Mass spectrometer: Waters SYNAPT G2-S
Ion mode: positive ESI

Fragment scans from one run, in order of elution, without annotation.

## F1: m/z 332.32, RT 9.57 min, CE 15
Mass:
78.99,91.05,92.06,122.95,138.94,138.95,140.96,156.96,161.00,164.96,172.97,175.98,178.98,182.99,190.98,201.00,219.01,240.26,241.27,251.00,262.06,332.32
height:
0.04,0.29,0.12,0.20,0.05,0.13,0.06,0.09,0.05,0.11,0.07,0.05,0.04,0.05,0.05,0.07,0.19,0.63,0.07,0.05,0.06,1.00

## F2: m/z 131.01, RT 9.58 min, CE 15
Mass:
86.01
height:
1.00

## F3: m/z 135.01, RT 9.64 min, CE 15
Mass:
52.27,53.07,54.42,60.61,60.93,70.47,72.99,73.06,78.50,83.25,85.80,94.98,96.25,96.40,102.64,103.53,105.28,107.95,110.39,126.72,127.75,133.06
height:
0.79,0.37,0.48,0.25,0.64,0.52,0.40,0.43,0.55,0.25,0.49,0.27,1.00,0.49,0.46,0.73,0.81,0.76,0.57,0.43,0.72,0.55

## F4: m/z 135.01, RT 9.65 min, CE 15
Mass:
50.12,59.57,66.52,67.18,72.64,114.10,127.88,135.01
height:
0.70,0.56,1.00,0.65,0.89,0.56,0.59,0.56

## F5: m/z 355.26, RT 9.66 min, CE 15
Mass:
60.96,69.11,82.85,83.07,87.03,93.37,144.99,145.10,157.77,185.13,187.14,188.89,199.14,217.00,235.93,290.07,302.16,313.39,338.99,348.07,348.27,355.25
height:
0.52,0.93,0.62,0.38,0.34,0.37,0.35,0.37,0.72,0.49,0.47,0.48,0.41,0.80,0.39,0.34,0.43,0.44,0.38,0.46,0.33,1.00

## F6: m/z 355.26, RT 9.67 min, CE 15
Mass:
87.85,105.07,117.07,129.07,133.10,135.16,145.10,147.11,178.08,209.13,210.13,221.32,231.34,234.96,239.17,249.16,254.21,264.87,296.12,311.71,355.25,355.26
height:
0.32,0.18,0.20,0.23,0.18,0.20,0.28,0.20,0.26,0.18,0.26,0.32,0.22,0.26,0.93,0.20,0.36,0.34,0.19,0.43,0.35,1.00

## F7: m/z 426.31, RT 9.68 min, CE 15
Mass:
79.05,85.06,105.07,119.08,131.09,136.62,159.11,185.13,199.14,210.53,213.16,239.18,245.15,252.23,254.20,319.24,337.25,355.26,356.26,373.27,374.27,400.52
height:
0.06,0.06,0.08,0.06,0.05,0.05,0.14,0.08,0.16,0.05,0.08,0.11,0.07,0.05,0.05,0.13,0.09,1.00,0.15,0.07,0.06,0.05

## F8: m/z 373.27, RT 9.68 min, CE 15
Mass:
105.07,115.05,117.16,129.07,163.14,171.11,174.14,185.13,195.30,196.93,199.14,201.13,224.15,253.15,254.19,261.74,267.20,268.01,272.55,355.26,356.26,356.99
height:
0.22,0.34,0.16,0.29,0.17,0.18,0.17,0.18,0.18,0.30,0.23,0.25,0.19,0.19,0.19,0.17,0.17,0.26,0.17,1.00,0.26,0.16

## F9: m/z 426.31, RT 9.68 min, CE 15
Mass:
105.07,119.08,131.08,147.11,159.11,199.14,209.13,213.16,213.16,215.17,227.14,239.17,241.19,245.15,255.20,273.18,319.23,338.25,355.25,356.26,357.26,374.27
height:
0.07,0.05,0.13,0.04,0.07,0.10,0.04,0.05,0.05,0.05,0.05,0.14,0.05,0.07,0.06,0.06,0.07,0.08,1.00,0.25,0.06,0.05

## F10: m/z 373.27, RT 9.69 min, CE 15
Mass:
52.05,94.61,127.07,130.07,131.08,137.35,141.03,141.07,144.09,147.12,171.11,182.11,199.14,201.16,213.16,215.18,239.17,240.18,273.19,355.25,355.94,356.26
height:
0.23,0.18,0.20,0.14,0.33,0.25,0.14,0.21,0.33,0.17,0.25,0.27,0.14,0.14,0.25,0.19,0.37,0.29,0.14,1.00,0.28,0.34

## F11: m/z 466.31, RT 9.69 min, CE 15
Mass:
63.32,63.54,72.28,73.26,120.56,120.93,133.26,167.99,208.74,209.13,218.94,226.81,230.69,278.13,280.88,296.08,308.78,333.09,345.33,384.59,391.04,404.00
height:
0.55,0.56,0.54,0.74,0.47,1.00,0.43,0.46,0.44,0.57,0.49,0.69,0.64,0.45,0.62,0.54,0.43,0.59,0.47,0.59,0.47,0.57

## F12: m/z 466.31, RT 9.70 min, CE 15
Mass:
66.73,76.04,106.34,110.19,122.10,125.77,143.08,161.97,241.15,252.16,278.88,280.88,295.20,309.25,337.24,337.25,339.24,376.22,391.07,392.32,412.27,413.28
height:
0.55,0.32,0.30,0.31,0.28,0.39,0.28,0.29,0.31,0.29,0.34,0.69,0.47,0.30,1.00,0.38,0.81,0.52,0.32,0.32,0.97,0.46
